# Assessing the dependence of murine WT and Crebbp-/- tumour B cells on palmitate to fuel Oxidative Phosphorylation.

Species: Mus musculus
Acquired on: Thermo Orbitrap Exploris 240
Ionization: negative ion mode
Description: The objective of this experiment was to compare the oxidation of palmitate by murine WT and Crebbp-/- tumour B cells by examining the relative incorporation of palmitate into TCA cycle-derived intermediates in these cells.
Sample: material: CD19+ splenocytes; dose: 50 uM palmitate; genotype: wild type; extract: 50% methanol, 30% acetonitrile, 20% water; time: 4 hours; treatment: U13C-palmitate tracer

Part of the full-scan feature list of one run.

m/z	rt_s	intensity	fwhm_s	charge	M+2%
608.081	530	5.2e5	8	1	12
406.902	530	8.6e4	26	-	-
180.958	530	4.4e4	24	-	-
284.053	530	4.2e4	32	-	-
286.014	530	3.8e4	21	-	-
628.057	531	1.6e5	9	1	65
239.017	531	1.4e5	10	-	-
650.039	531	4.8e4	8	-	-
140.978	531	4.1e4	27	-	-
270.889	531	4.0e4	14	-	-
122.968	532	9.5e4	27	-	-
222.915	532	9.0e4	25	-	-
335.902	532	4.5e4	25	-	-
193.014	532	4.1e4	39	-	-
124.007	532	3.6e4	32	-	-
228.932	533	7.3e4	25	-	-
262.907	533	4.3e4	24	-	-
377.983	533	3.8e4	24	-	-
184.968	533	3.7e4	28	-	-
144.976	533	3.4e4	41	-	-
117.929	534	2.4e5	8	-	-
123.946	534	1.2e5	9	-	-
114.934	534	1.1e5	8	-	-
118.927	534	5.3e4	14	-	-
195.906	534	4.8e5	5	-	-
239.034	534	2.8e5	10	1	-
273.883	534	1.1e5	5	-	-
350.860	534	1.1e5	13	-	-
261.016	534	7.2e4	7	-	-
193.035	534	5.8e4	16	-	-
274.881	534	5.0e4	20	-	-
183.913	534	4.2e4	8	-	-
74.994	534	4.2e4	35	-	-
166.957	534	3.6e4	27	-	-
448.004	537	2.9e5	8	1	-
637.110	537	9.5e4	7	-	-
469.986	537	8.0e4	7	-	-
659.092	537	7.3e4	7	-	-
463.969	537	3.7e4	5	-	-
140.012	538	7.0e5	3	-	-
